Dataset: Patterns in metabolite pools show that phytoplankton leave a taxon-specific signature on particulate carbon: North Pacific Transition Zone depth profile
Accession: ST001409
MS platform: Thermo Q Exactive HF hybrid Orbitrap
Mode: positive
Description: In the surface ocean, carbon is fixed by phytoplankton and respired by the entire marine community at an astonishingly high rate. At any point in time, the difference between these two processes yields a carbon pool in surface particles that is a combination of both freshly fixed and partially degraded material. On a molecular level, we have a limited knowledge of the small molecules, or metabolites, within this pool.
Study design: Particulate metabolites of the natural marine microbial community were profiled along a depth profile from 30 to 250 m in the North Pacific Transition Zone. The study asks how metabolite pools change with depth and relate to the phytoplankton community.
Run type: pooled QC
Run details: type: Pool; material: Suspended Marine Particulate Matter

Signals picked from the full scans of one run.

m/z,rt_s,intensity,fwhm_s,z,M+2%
230.059,316,3.4e4,10,-,-
388.197,316,3.9e4,8,-,-
243.134,316,3.6e4,18,-,-
280.264,317,1.0e5,300,-,-
223.896,317,8.0e4,28,-,-
189.002,317,5.0e4,21,-,-
336.326,317,4.7e4,168,-,-
204.113,317,4.7e4,74,-,-
259.255,317,4.3e4,157,-,-
196.083,317,4.1e4,15,-,-
164.093,317,3.8e4,15,-,-
319.055,318,9.1e4,16,-,-
243.149,318,9.1e4,393,-,-
313.044,318,7.4e4,45,-,-
196.116,318,5.5e4,18,-,-
397.233,318,4.9e4,14,-,-
238.107,318,4.9e4,24,-,-
249.185,318,4.7e4,25,-,-
225.123,318,4.5e4,71,-,-
104.107,318,4.0e4,133,-,-
221.095,319,1.1e5,14,-,-
373.962,319,8.6e4,43,-,-
91.030,319,5.7e4,147,-,-
136.076,319,5.0e4,25,-,-
73.077,319,4.9e4,14,-,-
115.095,319,4.0e4,120,-,-
280.121,319,3.9e4,63,-,-
353.353,319,3.4e4,112,-,-
117.147,320,2.1e5,403,-,-
105.954,320,1.9e5,30,-,-
446.865,320,1.2e5,24,-,-
132.965,320,9.8e4,34,-,-
110.080,320,5.3e4,115,-,-
114.128,320,5.2e4,32,-,-
165.077,320,5.2e4,89,-,-
180.045,320,4.4e4,38,-,-
153.139,320,4.3e4,168,-,-
460.881,320,4.2e4,25,-,-
226.180,320,4.1e4,61,-,-
422.184,320,4.0e4,122,-,-
219.899,321,2.8e5,27,-,-
456.885,321,1.7e5,35,-,-
167.007,321,1.7e5,25,-,-
187.004,321,9.3e4,72,-,-
531.802,321,7.0e4,19,-,-
545.817,321,6.6e4,24,-,-
155.057,321,6.0e4,10,-,-
312.828,321,5.3e4,17,-,-
326.925,321,5.2e4,38,-,-
222.149,321,5.0e4,181,-,-
106.053,321,4.3e4,5,-,-
281.821,322,1.4e5,16,-,-
315.043,322,1.0e5,23,-,-
312.910,322,8.7e4,24,-,-
147.977,322,8.2e4,38,-,-
506.708,322,6.6e4,11,-,-
414.782,322,4.6e4,15,-,-
126.086,322,4.5e4,6,-,-
323.175,322,4.5e4,17,-,-
122.060,322,4.5e4,54,-,-
149.014,322,4.2e4,14,-,-
318.170,322,3.9e4,133,-,-
211.300,322,3.6e4,7,-,-
283.819,323,1.7e5,15,-,-
308.832,323,9.8e4,13,-,-
152.047,323,6.5e4,129,-,-
193.144,323,4.4e4,10,-,-
421.200,324,6.4e4,29,-,-
535.798,324,5.5e4,17,-,-
317.042,324,5.3e4,21,-,-
310.830,325,1.4e5,16,-,-
196.885,325,9.7e4,20,-,-
253.941,325,7.6e4,17,-,-
285.817,325,7.2e4,14,-,-
156.049,325,6.6e4,10,-,-
549.814,325,5.2e4,12,-,-
398.994,325,5.1e4,43,-,-
71.061,325,4.7e4,12,-,-
328.202,325,4.5e4,130,-,-
328.842,325,2.7e5,16,-,-
221.897,325,2.6e5,23,-,-
130.967,325,2.4e5,27,-,-
95.025,325,2.3e5,628,-,-
300.192,325,1.7e5,65,-,-
417.775,325,1.5e5,14,-,-
234.912,325,1.4e5,25,-,-
336.181,325,1.2e5,52,-,-
502.711,325,1.2e5,14,-,-
504.709,325,1.1e5,13,-,-
533.800,325,9.6e4,25,-,-
368.822,325,9.3e4,13,-,-
547.815,325,8.8e4,16,-,-
277.935,325,8.6e4,21,-,-
167.045,325,8.2e4,97,-,-
366.823,325,6.6e4,12,-,-
152.948,325,6.4e4,20,-,-
370.820,325,5.7e4,22,-,-
152.118,325,5.5e4,24,-,-
332.186,325,5.5e4,36,-,-
251.985,325,5.0e4,19,-,-
274.274,325,4.6e4,12,-,-
284.197,325,4.4e4,26,-,-
117.103,325,4.4e4,41,-,-
240.171,325,4.2e4,35,-,-
342.218,325,4.0e4,9,-,-
279.890,326,2.6e5,66,-,-
181.170,326,2.1e5,405,-,-
145.979,326,1.6e5,35,-,-
213.094,326,1.3e5,40,-,-
530.143,326,1.1e5,12,-,-
353.207,326,1.1e5,271,-,-
275.937,326,9.6e4,25,-,-
198.113,326,9.3e4,127,-,-
266.223,326,9.0e4,138,-,-
166.072,326,8.4e4,25,-,-
487.653,326,6.5e4,13,-,-
86.097,326,6.3e4,52,-,-
283.165,326,5.7e4,24,-,-
255.939,326,5.6e4,19,-,-
227.532,326,5.5e4,11,-,-
374.229,326,4.6e4,10,-,-
372.752,326,3.8e4,9,-,-
197.122,327,5.7e4,18,-,-
400.973,327,5.6e4,17,-,-
146.118,327,4.7e4,7,-,-
167.101,327,4.4e4,23,-,-
105.045,327,4.4e4,190,-,-
106.065,327,4.4e4,13,-,-
492.324,327,3.9e4,7,-,-
166.109,327,3.6e4,9,-,-
236.910,328,1.3e5,20,-,-
260.161,328,7.5e4,22,-,-
134.118,328,7.3e4,64,-,-
224.095,328,6.8e4,26,-,-
302.139,328,6.5e4,16,-,-
256.264,328,5.9e4,18,-,-
136.022,328,5.6e4,7,-,-
261.160,328,5.4e4,23,-,-
422.184,328,5.2e4,7,-,-
301.176,328,5.1e4,175,-,-
308.160,328,5.0e4,20,-,-
375.961,328,3.9e4,11,-,-
593.198,328,3.4e4,6,-,-
277.890,329,1.9e5,71,-,-
458.883,329,1.7e5,27,-,-
196.108,329,1.6e5,24,-,-
414.989,329,1.3e5,39,-,-
160.037,329,1.1e5,15,-,-
181.097,329,8.7e4,39,-,-
227.529,329,7.4e4,26,-,-
416.987,329,7.1e4,40,-,-
365.141,329,6.5e4,15,-,-
414.260,329,4.8e4,19,-,-
140.055,329,4.4e4,19,-,-
288.144,329,4.4e4,82,-,-
316.285,329,4.3e4,44,-,-
275.143,329,4.3e4,17,-,-
226.107,329,4.1e4,4,-,-
187.999,329,3.9e4,7,-,-
256.300,329,3.8e4,4,-,-
93.045,329,3.6e4,9,-,-
242.223,329,3.3e4,8,-,-
313.176,330,1.6e5,408,-,-
230.140,330,1.3e5,468,-,-
278.211,330,7.8e4,403,-,-
170.129,330,5.7e4,81,-,-
167.118,330,5.5e4,82,-,-
349.143,330,5.5e4,15,-,-
197.128,330,5.1e4,50,-,-
182.081,330,5.0e4,26,-,-
194.093,330,4.7e4,128,-,-
189.124,330,4.6e4,11,-,-
64.065,330,3.9e4,11,-,-
276.196,331,2.6e5,393,-,-
281.888,331,8.7e4,57,-,-
288.290,331,5.4e4,270,-,-
331.934,331,4.8e4,13,-,-
243.134,331,4.1e4,11,-,-
108.056,331,3.5e4,6,-,-
182.129,332,5.1e4,170,-,-
208.108,332,4.6e4,57,-,-
209.129,333,4.2e4,11,-,-
214.127,333,3.7e4,12,-,-
153.066,334,5.8e4,190,-,-
211.108,334,4.0e4,9,-,-
130.061,334,3.6e4,18,-,-
193.144,334,3.5e4,7,-,-
138.475,335,1.5e5,19,-,-
339.920,335,7.3e4,53,-,-
275.103,335,6.8e4,15,-,-
79.042,335,6.0e4,22,-,-
313.143,335,5.9e4,178,-,-
196.145,335,5.4e4,52,-,-
176.118,335,4.7e4,52,-,-
500.193,335,4.3e4,31,-,-
136.022,335,4.2e4,57,-,-
121.076,335,4.1e4,14,-,-
244.264,335,4.1e4,86,-,-
382.201,335,3.9e4,6,-,-
200.049,335,3.2e5,50,-,-
